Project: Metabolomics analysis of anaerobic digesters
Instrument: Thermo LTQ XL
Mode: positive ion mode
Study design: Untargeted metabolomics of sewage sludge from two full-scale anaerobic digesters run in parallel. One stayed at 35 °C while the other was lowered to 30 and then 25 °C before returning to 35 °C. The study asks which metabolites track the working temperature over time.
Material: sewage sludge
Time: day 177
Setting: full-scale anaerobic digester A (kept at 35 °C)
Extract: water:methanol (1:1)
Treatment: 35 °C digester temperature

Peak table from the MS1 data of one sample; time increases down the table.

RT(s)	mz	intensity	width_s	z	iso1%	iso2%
115	458.346	4.3e4	105	-	-	-
115	287.043	3.9e4	67	-	-	-
115	261.130	2.4e4	18	-	-	-
115	88.063	1.6e4	12	-	-	-
115	526.430	1.5e4	22	-	-	-
115	710.069	9.3e3	13	-	-	-
115	142.017	9.0e3	7	-	-	-
115	344.041	8.9e3	15	-	-	-
116	283.049	3.7e4	67	-	-	-
116	707.075	2.4e4	67	-	-	-
116	230.046	1.6e4	22	-	-	-
117	285.046	5.9e4	67	-	-	-
117	496.420	9.0e3	72	-	-	-
120	59.060	2.8e5	10	-	-	-
121	177.043	1.1e5	9	-	-	-
121	256.175	4.8e4	57	-	-	-
121	266.124	1.4e4	19	-	-	-
121	590.424	9.4e3	16	-	-	-
122	128.070	9.6e3	9	-	-	-
123	79.989	1.7e5	8	-	-	-
124	305.157	1.0e4	26	-	-	-
126	60.044	2.3e5	7	-	-	-
126	287.116	2.5e4	9	-	-	-
127	79.989	2.3e5	5	-	-	-
127	254.159	3.0e4	42	-	-	-
127	259.115	1.0e4	23	-	-	-
128	512.414	8.2e3	16	-	-	-
128	162.075	7.5e3	26	-	-	-
129	88.075	1.9e5	15	-	-	-
129	136.061	5.8e4	8	-	-	-
130	60.044	2.7e5	3	-	-	-
131	101.070	2.2e4	17	-	-	-
132	79.989	3.2e5	5	-	-	-
132	287.116	4.0e4	7	-	-	-
132	219.122	1.5e4	49	-	-	-
132	118.085	8.1e3	11	-	-	-
133	64.015	2.2e5	7	-	-	-
133	286.118	1.2e4	12	-	-	-
133	96.921	1.1e4	12	-	-	-
133	264.101	8.4e3	6	-	-	-
133	214.015	8.4e3	12	-	-	-
134	60.044	2.7e5	5	-	-	-
135	228.178	8.3e3	22	-	-	-
135	286.106	7.5e3	34	-	-	-
136	81.987	1.7e4	9	-	-	-
137	88.075	2.4e5	6	-	-	-
138	60.044	2.7e5	6	-	-	-
138	136.061	1.7e5	11	-	-	-
139	59.060	2.0e5	7	-	-	-
139	112.895	8.4e3	42	-	-	-
139	408.368	7.4e3	31	-	-	-
141	64.015	2.2e5	7	-	-	-
141	227.175	5.3e4	28	-	-	-
141	268.097	1.0e4	28	-	-	-
143	145.097	3.1e5	11	-	-	-
143	137.045	5.6e4	7	-	-	-
143	83.060	2.2e4	45	-	-	-
143	252.096	7.5e3	32	-	-	-
144	60.044	2.6e5	6	-	-	-
144	88.075	2.3e5	3	-	-	-
144	59.060	2.1e5	6	-	-	-
144	114.091	1.2e4	45	-	-	-
145	88.075	2.4e5	19	-	-	-
146	252.101	1.2e4	6	-	-	-
146	252.097	1.0e4	10	-	-	-
147	252.113	3.1e4	10	-	-	-
147	252.103	3.0e4	8	-	-	-
148	88.075	2.3e5	7	-	-	-
148	96.921	9.7e3	39	-	-	-
148	81.044	8.8e3	20	-	-	-
148	286.108	8.4e3	5	-	-	-
148	268.111	7.8e3	5	-	-	-
149	287.116	4.9e4	21	-	-	-
149	283.174	1.9e4	57	-	-	-
149	268.097	1.7e4	11	-	-	-
150	136.061	2.6e5	5	-	-	-
150	252.117	9.9e3	8	-	-	-
151	79.989	4.3e5	8	-	-	-
152	145.097	3.7e5	18	1	3	-
152	128.070	1.0e5	32	-	-	-
152	253.106	2.5e4	36	-	-	-
152	590.425	9.0e3	25	-	-	-
153	59.060	2.2e5	7	-	-	-
153	244.190	1.3e4	27	-	-	-
154	60.044	3.0e5	10	-	-	-
154	137.045	2.3e5	10	-	-	-
155	254.113	1.3e4	14	-	-	-
155	537.214	8.1e3	35	-	-	-
156	159.043	1.1e5	34	-	-	-
157	64.015	2.7e5	15	-	-	-
157	179.972	1.8e4	8	-	-	-
157	166.974	8.2e3	6	-	-	-
158	252.114	2.8e4	19	-	-	-
158	290.268	2.8e4	95	-	-	-
158	111.066	1.9e4	44	-	-	-
158	286.118	1.9e4	15	-	-	-
158	288.253	8.9e3	15	-	-	-
159	165.113	9.9e3	20	-	-	-
160	268.099	1.7e4	7	-	-	-
161	88.075	2.7e5	14	-	-	-
161	60.044	2.7e5	7	-	-	-
162	269.101	7.9e3	7	-	-	-
162	136.061	3.2e5	5	-	-	-
162	130.086	4.4e4	36	-	-	-
163	203.150	7.7e3	21	-	-	-
164	252.115	1.8e4	18	-	-	-
165	145.097	2.8e5	6	-	-	-
165	88.075	2.7e5	16	1	2	-
165	59.060	2.4e5	10	-	-	-
165	252.103	1.9e4	13	-	-	-
165	547.402	9.0e3	8	-	-	-
165	321.131	8.0e3	27	-	-	-
166	64.015	3.2e5	8	-	-	-
166	60.044	3.1e5	12	-	-	-
166	136.061	2.9e5	6	-	-	-
166	300.201	4.7e4	87	-	-	-
166	288.116	7.9e3	24	-	-	-
168	137.045	4.4e5	4	-	-	-
168	60.044	3.0e5	6	-	-	-
168	69.044	1.0e5	13	-	-	-
168	269.107	8.1e4	44	-	-	-
170	148.096	4.2e5	5	-	-	-
170	152.959	7.7e3	8	-	-	-
170	80.947	7.3e3	10	-	-	-
171	144.982	1.1e5	135	-	-	-
171	146.100	7.9e3	6	-	-	-
172	69.044	1.4e5	4	-	-	-
172	159.043	1.2e5	12	-	-	-
172	269.100	1.3e4	32	-	-	-
172	157.097	1.1e4	28	-	-	-
173	286.106	1.0e4	31	-	-	-
174	182.948	1.4e4	11	-	-	-
175	59.060	1.9e5	5	1	3	-
176	60.044	2.9e5	7	-	-	-
176	88.075	2.8e5	4	-	-	-
176	69.044	1.6e5	5	-	-	-
176	142.016	7.0e4	60	-	-	-
177	64.015	2.6e5	5	-	-	-
177	286.107	8.9e3	26	-	-	-
178	101.071	3.8e4	48	-	-	-
178	268.111	1.2e4	14	-	-	-
178	181.027	1.2e4	13	-	-	-
180	148.096	4.2e5	12	-	-	-
181	136.061	2.9e5	12	-	-	-
181	161.091	9.6e3	23	-	-	-
181	459.353	7.8e3	7	-	-	-
184	59.060	2.2e5	11	-	-	-
184	69.044	2.2e5	19	-	-	-
184	192.122	1.1e4	23	-	-	-
185	100.112	7.9e3	23	-	-	-
186	83.060	2.9e4	41	-	-	-
186	199.180	1.2e4	25	-	-	-
186	168.068	7.3e3	13	-	-	-
187	231.170	3.0e4	47	-	-	-
187	268.097	1.0e4	6	-	-	-
189	69.044	1.6e5	6	-	-	-
189	286.119	1.5e4	6	-	-	-
189	114.091	1.3e4	31	-	-	-
189	64.015	3.5e5	12	-	-	-
189	60.044	3.3e5	21	-	-	-
189	59.060	2.2e5	7	-	-	-
189	159.043	1.3e5	22	-	-	-
189	105.042	7.9e3	19	-	-	-
190	88.075	2.9e5	7	-	-	-
190	139.050	2.9e4	32	-	-	-
192	111.066	2.1e4	7	-	-	-
192	286.107	7.9e3	21	-	-	-
193	268.109	1.0e4	9	-	-	-
195	136.061	3.3e5	15	-	-	-
195	296.185	7.7e3	31	-	-	-
197	59.060	2.0e5	8	-	-	-
198	142.016	7.0e4	8	-	-	-
198	163.017	2.7e4	50	-	-	-
198	330.336	1.6e4	94	-	-	-
199	152.959	9.7e3	7	-	-	-
200	69.044	2.4e5	7	-	-	-
203	88.075	3.0e5	7	-	-	-
203	159.043	1.5e5	7	-	-	-
204	64.015	2.7e5	7	-	-	-
204	118.086	1.2e4	8	-	-	-
204	124.087	1.0e4	13	-	-	-
204	283.175	9.7e3	8	-	-	-
205	136.061	3.9e5	12	-	-	-
207	137.045	3.9e5	6	-	-	-
207	88.075	3.5e5	10	-	-	-
207	64.015	3.2e5	7	-	-	-
207	69.044	2.6e5	7	-	-	-
208	81.987	2.7e4	54	-	-	-
208	181.027	2.0e4	70	-	-	-
208	179.972	1.7e4	5	-	-	-
208	253.093	1.2e4	38	-	-	-
208	286.107	8.7e3	7	-	-	-
208	81.044	7.6e3	9	-	-	-
208	166.097	7.3e3	16	-	-	-
209	159.043	1.4e5	15	-	-	-
210	69.044	2.3e5	10	-	-	-
210	364.342	7.4e3	32	-	-	-
211	64.015	3.3e5	7	-	-	-
213	105.042	8.8e3	9	-	-	-
214	136.061	3.3e5	4	-	-	-
215	345.231	9.4e3	22	-	-	-
218	88.075	3.4e5	7	-	-	-
218	64.015	2.8e5	8	-	-	-
219	137.045	3.3e5	5	-	-	-
219	356.352	7.9e3	60	-	-	-
220	286.120	9.1e3	36	-	-	-
221	60.044	3.2e5	6	-	-	-
221	69.044	2.5e5	21	-	-	-
221	59.060	2.3e5	27	-	-	-
221	164.110	1.3e5	67	1	6	-
221	74.096	6.5e4	36	-	-	-
221	408.368	8.8e3	11	-	-	-
222	64.015	3.8e5	8	-	-	-
222	137.045	3.5e5	4	-	-	-
222	225.054	7.6e4	128	-	-	-
222	287.116	6.1e4	85	-	-	-
223	136.061	3.3e5	7	1	3	-
224	137.045	3.2e5	7	-	-	-
224	83.060	2.9e4	41	-	-	-
225	88.075	3.5e5	6	-	-	-
225	272.196	2.4e4	38	-	-	-
225	350.326	8.3e3	56	-	-	-
226	74.096	3.4e4	4	-	-	-
226	141.032	1.1e4	63	-	-	-
227	142.016	8.2e4	106	-	-	-
228	64.015	3.2e5	7	-	-	-
228	79.990	8.4e3	22	-	-	-
229	88.075	3.8e5	16	1	2	-
229	60.044	3.7e5	17	-	-	-
229	344.227	4.7e4	50	-	-	-
229	558.435	2.3e4	23	-	-	-
229	81.044	1.2e4	22	-	-	-
229	207.043	8.8e3	50	-	-	-
229	112.895	8.7e3	18	-	-	-
231	124.087	1.1e4	8	-	-	-
232	399.259	2.9e4	41	-	-	-
232	328.320	1.3e4	73	-	-	-
232	105.042	9.6e3	45	-	-	-
233	263.009	1.7e4	130	-	-	-
233	326.047	1.3e4	16	-	-	-
233	99.055	7.5e3	34	-	-	-
233	242.080	5.0e4	115	-	-	-
233	268.097	1.0e4	16	-	-	-
233	165.113	8.6e3	23	-	-	-
233	345.231	8.2e3	19	-	-	-
234	286.107	1.0e4	9	-	-	-
236	199.038	1.4e4	77	-	-	-
237	159.043	1.6e5	84	-	-	-
239	137.045	2.8e5	22	-	-	-
239	377.145	1.1e4	44	-	-	-
239	400.263	8.6e3	29	-	-	-
240	88.075	3.8e5	8	-	-	-
241	177.032	4.5e4	39	-	-	-
243	269.087	4.4e4	64	1	11	-
244	288.117	8.9e3	30	-	-	-
245	64.015	2.5e5	7	-	-	-
245	59.060	2.2e5	7	-	-	-
245	213.054	1.2e4	171	-	-	-
246	88.075	3.7e5	3	-	-	-
246	60.044	3.4e5	4	-	-	-
246	268.097	1.8e4	6	-	-	-
246	126.066	1.7e4	50	-	-	-
246	82.052	9.5e3	5	-	-	-
246	143.081	9.3e3	8	-	-	-
247	111.066	4.0e4	75	-	-	-
247	283.026	1.5e4	52	-	-	-
247	112.050	9.4e3	21	-	-	-
248	69.044	2.0e5	6	-	-	-
248	162.945	1.6e4	7	-	-	-
248	272.258	9.0e3	10	-	-	-
248	123.092	1.2e4	10	-	-	-
248	152.959	8.4e3	10	-	-	-
248	468.388	8.2e3	53	-	-	-
249	64.015	3.7e5	7	-	-	-
249	96.921	9.9e3	6	-	-	-
249	303.308	7.7e3	17	-	-	-
250	113.045	7.6e3	57	-	-	-
251	88.075	3.7e5	20	-	-	-
251	81.044	8.8e3	19	-	-	-
251	196.027	8.1e3	20	-	-	-
252	242.113	1.3e4	49	-	-	-
252	286.108	1.2e4	14	-	-	-
252	126.066	9.6e3	7	-	-	-
253	60.044	3.5e5	3	-	-	-
253	88.075	3.5e5	4	-	-	-
254	164.110	1.3e5	14	-	-	-
255	244.190	1.0e5	8	1	9	-
255	226.180	3.0e4	11	1	14	-
255	179.972	2.1e4	6	-	-	-
255	112.895	8.3e3	22	-	-	-
256	59.060	2.3e5	15	-	-	-
257	300.052	2.1e4	45	-	-	-
257	138.049	7.6e3	41	-	-	-
258	139.050	3.0e4	25	-	-	-
258	118.086	1.5e4	7	-	-	-
259	114.091	1.8e4	83	-	-	-
260	60.044	3.6e5	9	-	-	-
261	69.044	2.1e5	6	-	-	-
261	265.139	1.9e4	51	-	-	-
261	328.321	1.1e4	9	-	-	-
262	164.110	1.5e5	6	-	-	-
262	230.175	1.2e4	7	-	-	-
262	89.079	8.7e3	20	-	-	-
262	60.044	3.3e5	7	-	-	-
263	64.015	3.6e5	8	-	-	-
263	303.955	9.6e3	37	-	-	-
263	73.039	7.6e3	59	-	-	-
263	364.342	7.6e3	39	-	-	-
265	112.050	8.8e3	14	-	-	-
266	69.044	2.1e5	3	-	-	-
267	59.060	2.2e5	4	-	-	-
267	286.122	9.1e3	21	-	-	-
267	165.113	8.7e3	36	-	-	-
267	79.991	8.2e3	12	-	-	-
267	126.066	8.0e3	10	-	-	-
268	325.073	7.6e3	5	-	-	-
269	105.042	1.3e4	16	-	-	-
269	284.098	7.6e3	9	-	-	-
270	64.015	4.2e5	9	-	-	-
270	88.075	3.9e5	10	-	-	-
270	60.044	3.6e5	9	-	-	-
270	69.044	2.8e5	10	-	-	-
270	164.110	1.4e5	5	-	-	-
270	143.081	1.3e4	77	-	-	-
270	320.982	9.7e3	19	-	-	-
271	391.284	9.1e3	19	-	-	-
273	279.159	9.9e3	7	-	-	-
274	59.060	2.3e5	7	-	-	-
275	60.044	3.0e5	6	-	-	-
276	111.066	1.5e4	24	-	-	-
276	114.091	1.7e4	7	-	-	-
276	165.113	1.1e4	34	-	-	-
278	60.044	3.7e5	5	1	1	-
279	64.015	3.9e5	5	-	-	-
279	259.107	1.7e4	111	-	-	-
281	83.060	2.3e4	12	-	-	-
282	287.116	7.1e4	38	-	-	-
282	118.086	1.5e4	16	-	-	-
282	325.072	7.5e3	12	-	-	-
283	88.075	3.6e5	11	-	-	-
283	171.149	6.1e4	145	-	-	-
284	59.060	2.5e5	12	-	-	-
284	268.097	1.7e4	9	-	-	-
284	216.159	1.1e4	13	-	-	-
284	141.065	7.4e3	115	-	-	-
285	69.044	2.7e5	16	-	-	-
285	388.253	2.4e4	85	-	-	-
285	105.042	1.2e4	10	-	-	-
286	370.295	3.6e4	161	1	26	-
286	113.070	7.6e3	14	-	-	-
287	394.352	1.1e4	30	-	-	-
287	307.043	7.3e3	19	-	-	-
288	124.087	8.9e3	17	-	-	-
289	302.305	2.3e4	116	-	-	-
289	228.195	9.3e3	23	-	-	-
289	104.992	7.7e3	10	-	-	-
290	288.118	9.4e3	7	-	-	-
291	88.075	3.3e5	3	-	-	-
292	59.060	2.6e5	10	-	-	-
294	96.921	9.4e3	24	-	-	-
295	286.106	1.2e4	25	-	-	-
295	274.267	1.0e4	7	-	-	-
298	210.079	9.8e3	19	-	-	-
299	59.060	2.8e5	8	-	-	-
299	397.294	9.7e3	54	-	-	-
300	60.044	3.5e5	11	-	-	-
300	89.079	1.0e4	7	-	-	-
301	74.096	5.2e4	82	-	-	-
304	268.098	1.1e4	8	-	-	-
306	69.044	2.8e5	11	-	-	-
306	59.060	2.6e5	5	-	-	-
306	83.060	2.8e4	26	-	-	-
306	468.389	8.0e3	24	-	-	-
307	88.075	3.3e5	13	-	-	-
307	105.042	1.5e4	11	-	-	-
307	324.228	1.5e4	14	-	-	-
307	415.324	1.3e4	69	-	-	-
307	276.280	9.0e3	16	-	-	-
307	81.044	8.4e3	47	-	-	-
307	370.331	7.8e3	39	-	-	-
308	307.036	1.2e4	28	-	-	-
308	96.921	8.7e3	24	-	-	-
308	124.087	8.1e3	12	-	-	-
309	118.086	2.3e4	15	-	-	-
309	274.267	1.2e4	6	-	-	-
310	286.119	1.4e4	21	-	-	-
310	161.092	7.8e3	16	-	-	-
311	198.185	3.7e4	209	-	-	-
311	182.948	1.8e4	16	-	-	-
311	372.347	1.7e4	98	-	-	-
311	193.143	8.2e3	34	-	-	-
312	179.972	2.1e4	20	-	-	-
312	145.985	8.5e3	47	-	-	-
314	268.097	1.3e4	10	-	-	-
314	274.266	1.0e4	9	-	-	-
315	69.044	3.4e5	12	-	-	-
315	269.080	5.1e4	67	-	-	-
315	152.959	2.1e4	6	-	-	-
315	166.974	1.6e4	7	-	-	-
315	441.343	1.4e4	17	-	-	-
